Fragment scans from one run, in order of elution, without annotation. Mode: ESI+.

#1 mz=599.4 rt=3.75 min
Vs [over 50%]: m/z 311.2
S [20 to 50%]: m/z 312.2; 329.2
W [up to 5%]: m/z 599.4; 330.2; 313.2

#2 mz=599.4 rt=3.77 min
Vs [over 50%]: m/z 311.2
M [5 to 20%]: m/z 329.2; 312.2; 330.2; 599.4

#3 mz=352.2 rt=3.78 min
Vs [over 50%]: m/z 311.2
S [20 to 50%]: m/z 329.2; 312.2
M [5 to 20%]: m/z 313.2; 330.2
W [up to 5%]: m/z 181.2; 255.9; 207.6; 311.4; 348.5; 304.0; 215.2; 290.9; 48.5; 311.1; 218.0; 226.9; 240.3

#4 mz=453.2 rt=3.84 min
Vs [over 50%]: m/z 453.2
W [up to 5%]: m/z 222.0; 451.2; 277.1; 192.9; 358.6; 284.3; 406.9; 179.0; 391.7; 126.0; 327.2; 372.0; 389.6

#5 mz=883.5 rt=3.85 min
Vs [over 50%]: m/z 453.2
S [20 to 50%]: m/z 454.2
M [5 to 20%]: m/z 471.2; 883.5; 472.2
W [up to 5%]: m/z 455.2; 473.2; 139.1; 749.9; 807.2; 880.5; 449.1; 665.6; 570.1; 452.6; 671.3; 408.3; 754.3

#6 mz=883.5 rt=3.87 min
Vs [over 50%]: m/z 453.2
S [20 to 50%]: m/z 454.2; 471.2
M [5 to 20%]: m/z 472.2; 455.2; 809.6; 611.8; 883.5; 859.7
W [up to 5%]: m/z 711.4; 765.7; 445.6; 470.9; 415.9; 446.1; 472.3; 232.4; 883.8

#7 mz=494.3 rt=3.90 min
Vs [over 50%]: m/z 453.2
S [20 to 50%]: m/z 454.2; 471.2
M [5 to 20%]: m/z 472.2; 455.2
W [up to 5%]: m/z 385.7

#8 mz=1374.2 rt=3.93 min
Vs [over 50%]: m/z 944.0
S [20 to 50%]: m/z 945.0
M [5 to 20%]: m/z 453.2; 471.2; 747.7; 783.7; 946.0; 163.7; 454.6; 1078.1; 363.1; 945.5; 454.2; 1315.7; 453.6; 805.2; 505.3; 1142.8

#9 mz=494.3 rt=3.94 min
Vs [over 50%]: m/z 453.2
S [20 to 50%]: m/z 471.2; 454.2
M [5 to 20%]: m/z 454.3; 445.2; 471.9; 304.2; 449.0; 212.9; 454.4; 262.8; 271.0; 308.1; 410.2; 450.9; 337.6; 427.8; 454.4

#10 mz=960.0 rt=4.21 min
Vs [over 50%]: m/z 960.0
M [5 to 20%]: m/z 895.1; 850.2; 610.9; 873.6; 807.7; 913.8; 277.2; 821.6; 918.0; 827.2; 883.8; 693.1; 722.5

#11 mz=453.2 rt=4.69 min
Vs [over 50%]: m/z 453.2
M [5 to 20%]: m/z 453.2; 246.1; 263.1; 308.9; 175.7; 281.3; 341.2; 376.2; 169.1; 256.9
W [up to 5%]: m/z 249.0

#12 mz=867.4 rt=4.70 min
Vs [over 50%]: m/z 453.2
S [20 to 50%]: m/z 454.2
M [5 to 20%]: m/z 437.2; 456.2; 685.3; 455.2; 722.3; 767.7; 662.2; 715.0; 776.7; 365.8; 736.7; 544.0; 312.3; 459.0; 839.1; 829.6

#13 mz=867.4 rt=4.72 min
Vs [over 50%]: m/z 453.2
S [20 to 50%]: m/z 454.2; 455.2
M [5 to 20%]: m/z 437.2
W [up to 5%]: m/z 823.4; 456.2; 348.0; 438.2; 402.8; 755.8; 651.3; 758.7; 786.0; 453.1; 725.7; 101.8; 192.9; 221.7

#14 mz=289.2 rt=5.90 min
Vs [over 50%]: m/z 289.2
S [20 to 50%]: m/z 233.1
M [5 to 20%]: m/z 177.0; 234.1
W [up to 5%]: m/z 289.0; 161.9; 289.2; 271.5; 178.1; 246.0; 247.0; 251.1; 263.9; 246.9; 223.1; 289.4; 141.1; 232.9

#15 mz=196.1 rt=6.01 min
Vs [over 50%]: m/z 196.1
S [20 to 50%]: m/z 180.1
M [5 to 20%]: m/z 181.1; 194.1
W [up to 5%]: m/z 167.1; 178.1; 118.1; 133.1; 109.6; 142.3; 175.5; 152.1; 88.8; 193.1; 114.4; 188.1; 115.9; 119.1

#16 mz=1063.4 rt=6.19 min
Vs [over 50%]: m/z 543.2; 433.2
S [20 to 50%]: m/z 507.2; 544.2; 545.2
M [5 to 20%]: m/z 434.2; 546.2; 508.2
W [up to 5%]: m/z 451.2; 435.2; 469.2; 1063.4; 547.2; 509.2

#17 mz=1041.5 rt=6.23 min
Vs [over 50%]: m/z 521.2
S [20 to 50%]: m/z 522.2; 319.2; 503.2; 504.2
M [5 to 20%]: m/z 429.2; 523.2; 393.2; 279.2; 373.2; 505.2; 337.1; 185.1; 301.2; 411.2; 302.2; 291.2; 543.2

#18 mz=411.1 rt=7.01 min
Vs [over 50%]: m/z 411.1
M [5 to 20%]: m/z 411.0
W [up to 5%]: m/z 323.2; 325.7; 411.0; 261.2; 371.2; 411.5; 263.1; 363.0; 395.9; 322.0; 409.3; 411.3; 342.6; 361.0; 218.9; 301.1

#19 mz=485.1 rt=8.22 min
Vs [over 50%]: m/z 485.1
M [5 to 20%]: m/z 159.0
W [up to 5%]: m/z 415.1; 352.9; 126.3; 482.8; 478.0; 449.6; 485.3; 485.2; 386.6; 470.9; 216.9; 272.2; 369.9; 372.2

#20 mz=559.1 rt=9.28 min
Vs [over 50%]: m/z 559.1
W [up to 5%]: m/z 559.4; 559.5; 302.2; 559.5; 535.7; 317.6; 227.0; 492.3; 277.2; 289.0; 306.2; 373.1; 184.3; 253.9; 356.7; 406.9; 467.8

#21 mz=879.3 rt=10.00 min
Vs [over 50%]: m/z 471.1; 473.1
S [20 to 50%]: m/z 172.1; 472.1; 475.1
M [5 to 20%]: m/z 474.1; 286.0; 128.1; 116.1; 226.9
W [up to 5%]: m/z 268.0; 118.0; 47.6; 361.4; 358.1; 288.0; 396.3; 441.9

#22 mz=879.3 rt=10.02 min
Vs [over 50%]: m/z 471.1
S [20 to 50%]: m/z 473.1; 472.1
M [5 to 20%]: m/z 227.0; 474.1; 173.1; 397.2; 475.1; 133.7; 268.0; 116.1; 290.0; 406.0; 760.8; 677.9; 104.1; 521.6; 159.0

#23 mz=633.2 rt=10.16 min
Vs [over 50%]: m/z 633.1
S [20 to 50%]: m/z 227.0; 159.0; 362.9; 498.9
M [5 to 20%]: m/z 633.4; 430.9; 133.0; 630.5; 396.9; 223.6; 498.9; 547.5; 181.1; 305.2; 434.0; 437.0; 598.4

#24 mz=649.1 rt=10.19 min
Vs [over 50%]: m/z 649.1
M [5 to 20%]: m/z 647.4; 159.0; 227.0; 649.2; 281.2; 109.1; 184.9; 69.5; 243.1; 567.3; 242.9; 329.2; 477.1; 106.9; 424.3; 108.0; 381.3

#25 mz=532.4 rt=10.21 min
Vs [over 50%]: m/z 532.4
M [5 to 20%]: m/z 465.2; 227.0; 521.9; 63.3; 471.8; 530.4; 362.9; 221.1; 466.2; 144.1; 159.0; 173.1; 521.4; 293.2; 489.8; 133.1; 287.5

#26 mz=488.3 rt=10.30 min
Vs [over 50%]: m/z 488.3
M [5 to 20%]: m/z 226.9; 216.9; 477.3; 201.0; 169.8; 310.8; 233.1; 463.9; 422.9; 470.3; 486.2; 218.9; 273.5; 362.9; 379.9; 210.1; 289.3

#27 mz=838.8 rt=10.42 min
Vs [over 50%]: m/z 227.0; 566.9
S [20 to 50%]: m/z 159.0; 702.9; 362.9; 430.9
M [5 to 20%]: m/z 634.9; 770.8; 431.9; 771.9; 603.2; 838.5; 224.1; 228.0; 760.8; 174.9; 703.0; 465.2

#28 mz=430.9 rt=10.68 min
Vs [over 50%]: m/z 227.0
M [5 to 20%]: m/z 159.0; 228.0
W [up to 5%]: m/z 82.5; 429.2; 244.8; 363.2; 428.3; 292.9; 84.5; 229.0; 229.0; 295.0; 158.0; 160.0; 250.9; 71.1; 429.3

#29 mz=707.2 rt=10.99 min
Vs [over 50%]: m/z 707.2
M [5 to 20%]: m/z 362.9; 430.9; 294.9
W [up to 5%]: m/z 159.0; 227.0; 705.5; 229.0; 437.9; 211.9; 248.2; 446.9; 707.5; 703.3; 133.1; 707.5; 613.4; 228.0

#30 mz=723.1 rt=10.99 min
Vs [over 50%]: m/z 723.1
M [5 to 20%]: m/z 227.0; 362.9; 720.5; 430.9; 77.7; 352.2; 721.5; 294.9; 249.1; 722.9; 502.9; 586.1; 229.0; 315.0; 349.2; 352.9; 108.0

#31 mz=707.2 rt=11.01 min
Vs [over 50%]: m/z 707.2
S [20 to 50%]: m/z 227.0
M [5 to 20%]: m/z 705.5; 430.9; 159.0; 362.9; 432.9; 294.9; 567.9; 242.9; 431.9
W [up to 5%]: m/z 612.4; 442.8; 500.9; 638.8; 214.1; 381.1; 394.2

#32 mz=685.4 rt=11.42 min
Vs [over 50%]: m/z 685.4
M [5 to 20%]: m/z 227.0; 685.5; 557.4; 683.2; 218.9; 603.9; 263.1; 643.6; 161.0; 683.5; 159.0; 672.4; 398.2; 430.9; 298.9; 617.4

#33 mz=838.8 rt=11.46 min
Vs [over 50%]: m/z 227.0; 430.9
S [20 to 50%]: m/z 566.9; 702.9; 159.0; 362.9
M [5 to 20%]: m/z 770.8; 634.9; 498.9; 294.9; 295.0; 432.0; 228.0; 567.9; 338.9; 499.9; 838.8; 771.0

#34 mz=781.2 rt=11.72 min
Vs [over 50%]: m/z 781.2
S [20 to 50%]: m/z 779.5; 227.0
M [5 to 20%]: m/z 362.9; 294.9; 340.9; 351.0; 242.9; 647.4; 159.0; 711.0; 108.0; 317.0; 781.0; 216.9; 430.9; 649.9; 777.6

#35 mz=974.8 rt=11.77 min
Vs [over 50%]: m/z 227.0; 702.9
S [20 to 50%]: m/z 362.9; 430.9; 566.9; 770.9
M [5 to 20%]: m/z 498.9; 838.8; 364.9; 634.9; 447.9; 159.0; 229.0; 568.9; 294.9; 839.8; 228.0; 703.9

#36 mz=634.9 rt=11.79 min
Vs [over 50%]: m/z 227.0; 430.9; 362.9
S [20 to 50%]: m/z 159.0; 498.9
M [5 to 20%]: m/z 431.9; 363.9; 51.0; 499.9; 634.9; 566.9; 54.0; 280.6; 195.6; 294.9; 165.9; 232.9; 591.3

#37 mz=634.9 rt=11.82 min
Vs [over 50%]: m/z 362.9; 227.0; 430.9
S [20 to 50%]: m/z 159.0
M [5 to 20%]: m/z 498.9; 294.9; 431.9; 363.9; 566.9; 634.9; 228.0; 631.5; 278.4; 634.6; 365.1; 91.0; 157.1; 227.0

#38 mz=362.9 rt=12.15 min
Vs [over 50%]: m/z 227.0; 159.0
M [5 to 20%]: m/z 160.1; 220.6; 101.9; 363.2
W [up to 5%]: m/z 228.0; 321.9; 91.0; 161.0; 160.0; 361.2

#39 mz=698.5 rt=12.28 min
Vs [over 50%]: m/z 227.0; 430.9
S [20 to 50%]: m/z 566.9; 362.9
M [5 to 20%]: m/z 159.0; 698.5; 498.9; 311.3; 634.9; 228.0; 669.9; 294.9; 584.9; 696.5; 218.9; 698.4; 387.2; 413.2

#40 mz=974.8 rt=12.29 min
Vs [over 50%]: m/z 227.0; 430.9; 362.9
S [20 to 50%]: m/z 838.8; 770.8; 294.9; 702.9
M [5 to 20%]: m/z 566.9; 906.8; 634.9; 498.9; 159.0; 67.9; 771.8; 907.8; 635.9; 909.8; 906.7

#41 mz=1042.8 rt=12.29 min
Vs [over 50%]: m/z 227.0
S [20 to 50%]: m/z 430.9; 362.9; 770.9; 294.9
M [5 to 20%]: m/z 906.8; 702.9; 907.8; 838.8; 634.9; 839.8; 225.9; 136.1; 710.9; 906.3; 1042.8; 185.8; 465.3

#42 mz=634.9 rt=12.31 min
Vs [over 50%]: m/z 227.0; 430.9; 362.9
M [5 to 20%]: m/z 498.9; 159.0; 294.9; 431.9; 566.9
W [up to 5%]: m/z 363.9; 634.9; 228.0; 432.9; 430.0; 50.1; 81.6; 518.3; 229.2; 160.0

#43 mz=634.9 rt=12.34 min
Vs [over 50%]: m/z 227.0; 362.9; 430.9
S [20 to 50%]: m/z 498.9; 159.0
M [5 to 20%]: m/z 294.9; 634.9; 431.9; 566.9; 363.9; 160.0; 567.9; 432.9; 57.8; 211.9; 228.0; 429.3; 54.9

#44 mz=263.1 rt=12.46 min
Vs [over 50%]: m/z 263.1
S [20 to 50%]: m/z 261.1
M [5 to 20%]: m/z 187.9; 119.4; 263.0; 108.0; 156.6; 181.0; 225.1; 242.9; 263.1

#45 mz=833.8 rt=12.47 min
Vs [over 50%]: m/z 227.0
S [20 to 50%]: m/z 566.9; 362.9; 702.9
M [5 to 20%]: m/z 770.9; 430.9; 634.9; 498.9; 159.0; 634.9; 779.8; 214.9; 333.1; 363.9; 287.0; 359.1; 527.4; 638.9

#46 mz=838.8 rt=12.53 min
Vs [over 50%]: m/z 227.0
S [20 to 50%]: m/z 430.9; 566.9; 634.9; 702.9; 498.9; 159.0
M [5 to 20%]: m/z 362.9; 770.9; 228.0; 294.9; 838.9; 771.9; 507.4; 703.9; 704.9; 363.9; 703.9

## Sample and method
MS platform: maXis
Study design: A reference library of FDA-approved and NIH clinical collection drugs dissolved in DMSO was analysed by LC-MS/MS to build spectral library entries. Each run holds pooled compounds from plate wells, so there is no biological comparison.
Preparation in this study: Compounds in DMSO at 10 mM, pooled from plate wells, analysed by LC-MS/MS on a maXis qTOF.
Material: pooled drug library compounds in DMSO
Run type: standard
Source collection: NIH clinical collection plate
Extract: DMSO
Dataset: FDA(Selleckchemicals) NIHcollectionIandII
